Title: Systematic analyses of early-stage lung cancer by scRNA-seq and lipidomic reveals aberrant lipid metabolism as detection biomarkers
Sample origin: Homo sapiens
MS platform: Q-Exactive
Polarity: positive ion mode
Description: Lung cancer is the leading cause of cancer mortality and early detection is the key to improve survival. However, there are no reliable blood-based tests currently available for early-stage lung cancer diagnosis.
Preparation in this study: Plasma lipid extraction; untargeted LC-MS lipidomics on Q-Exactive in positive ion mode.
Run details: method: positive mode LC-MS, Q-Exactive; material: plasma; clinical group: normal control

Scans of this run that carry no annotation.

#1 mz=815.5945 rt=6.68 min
mz: 341.2365 457.2838 359.2470 184.0737 323.2251 632.4948 86.0971 631.4916 458.2853 190.9451 342.2408 91.9326 397.2610 415.2733
intensity: 100 55 33 28 24 14 14 14 11 11 7 7 7 6

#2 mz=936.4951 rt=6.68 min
mz: 184.0736 86.0972 936.4884 125.0001 91.9298 185.0774
intensity: 100 26 15 12 5 4

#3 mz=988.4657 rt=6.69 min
mz: 184.0738 86.0972 988.4606 125.0002 697.5020 185.0777 91.9310 952.5262 104.1074 71.0737
intensity: 100 30 23 13 6 5 4 4 4 4

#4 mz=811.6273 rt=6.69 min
mz: 453.3192 184.0736 91.9304 454.3227 86.0972 703.5089 125.0004 341.3083 381.2988
intensity: 100 33 12 11 8 6 5 3 3

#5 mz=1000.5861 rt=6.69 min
mz: 259.1695 184.0737 203.1071 86.0971 643.2932 260.1728 125.0000 188.0833 91.9302
intensity: 100 56 20 16 13 11 7 5 4

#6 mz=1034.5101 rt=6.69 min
mz: 184.0737 86.0971 1034.5046 125.0002 185.0777
intensity: 100 24 19 15 7

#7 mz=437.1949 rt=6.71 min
mz: 437.1931 91.9314 102.1284 341.3054 57.0705 270.2453 89.0600 71.0861 323.1917 118.9574 95.0861 62.0880 240.1042 83.0860
intensity: 100 2 2 2 2 1 1 1 1 1 1 1 1 1

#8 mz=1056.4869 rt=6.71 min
mz: 184.0737 86.0971 1056.4882 125.0000 727.5143 1020.5215 185.0768 91.9340 728.5107 104.1073 91.9275 997.3999 988.4818
intensity: 100 35 29 16 11 6 6 5 4 4 4 4 4

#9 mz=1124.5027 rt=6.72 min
mz: 184.0737 86.0971 1124.4912 125.0002 140.0685 1088.5110 91.9293 98.9848 185.0771 104.1075
intensity: 100 26 18 17 9 6 5 5 4 4

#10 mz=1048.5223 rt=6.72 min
mz: 184.0738 86.0971 1048.5197 125.0003 185.0772 98.9848
intensity: 100 24 17 14 5 3

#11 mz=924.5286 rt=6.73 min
mz: 184.0737 86.0972 924.5240 669.5077 125.0001 146.9821 185.0775 865.4510 888.5450
intensity: 100 28 19 13 12 5 5 4 4

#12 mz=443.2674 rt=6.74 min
mz: 84.9120 341.2372 382.3018 323.2262 359.2481 101.0600 59.0613 91.9308
intensity: 100 25 11 8 7 6 3 3

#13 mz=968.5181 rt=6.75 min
mz: 184.0737 86.0971 125.0002 968.5247 185.0771 932.5402
intensity: 100 21 13 11 5 3

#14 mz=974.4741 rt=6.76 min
mz: 184.0738 86.0972 974.4834 125.0002 185.0771
intensity: 100 22 16 13 6

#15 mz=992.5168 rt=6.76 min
mz: 184.0737 86.0971 992.5161 125.0002 699.5146 185.0778 71.0737 956.5465
intensity: 100 29 18 13 6 6 3 3

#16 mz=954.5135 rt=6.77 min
mz: 184.0737 86.0971 954.5168 125.0002 185.0772
intensity: 100 20 15 12 4

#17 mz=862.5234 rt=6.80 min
mz: 184.0737 86.0971 862.5257 643.4927 125.0001 91.9306 146.9820 60.0816 185.0765
intensity: 100 26 25 13 12 8 6 4 3

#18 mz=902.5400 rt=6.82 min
mz: 184.0737 86.0971 125.0003 902.5453 185.0773
intensity: 100 21 11 10 5

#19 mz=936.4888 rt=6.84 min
mz: 184.0737 86.0971 936.4903 125.0002 185.0769 91.9316
intensity: 100 27 19 13 5 4

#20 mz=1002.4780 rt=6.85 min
mz: 184.0737 86.0971 1002.4760 125.0003 185.0767 198.0891 643.2897
intensity: 100 35 28 17 8 7 3

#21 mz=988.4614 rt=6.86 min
mz: 184.0737 86.0971 988.4592 125.0001 185.0768
intensity: 100 29 25 14 6

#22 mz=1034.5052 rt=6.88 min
mz: 184.0737 86.0971 1034.5062 125.0000 185.0776
intensity: 100 24 18 13 7

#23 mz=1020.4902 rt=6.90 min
mz: 184.0737 86.0971 125.0003 1020.4752 185.0775 91.9314
intensity: 100 20 14 14 7 7

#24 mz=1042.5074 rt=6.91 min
mz: 184.0737 86.0972 1042.5028 125.0002 198.0896 1006.5143 185.0771
intensity: 100 29 25 17 5 5 4

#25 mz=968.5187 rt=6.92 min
mz: 184.0737 86.0971 125.0001 968.5231 185.0773 932.5428
intensity: 100 22 12 10 4 4

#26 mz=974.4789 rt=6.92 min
mz: 184.0737 86.0971 974.4926 125.0002 185.0771 91.9315 71.0736
intensity: 100 19 15 13 7 5 3

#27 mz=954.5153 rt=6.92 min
mz: 184.0737 86.0971 125.0001 954.5220 91.9319 185.0767
intensity: 100 23 12 11 6 4

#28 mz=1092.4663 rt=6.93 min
mz: 184.0737 86.0971 1092.4668 125.0000 91.9338 185.0765 91.9276
intensity: 100 24 22 15 8 5 4

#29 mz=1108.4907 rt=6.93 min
mz: 184.0737 1108.4904 86.0971 125.0000 91.9326 198.0894 185.0768
intensity: 100 34 30 15 9 8 6

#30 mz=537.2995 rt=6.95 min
mz: 537.2991 59.0613 501.3209 91.9340 91.9288 465.3472 505.6963 184.0749
intensity: 100 89 34 4 4 3 3 3
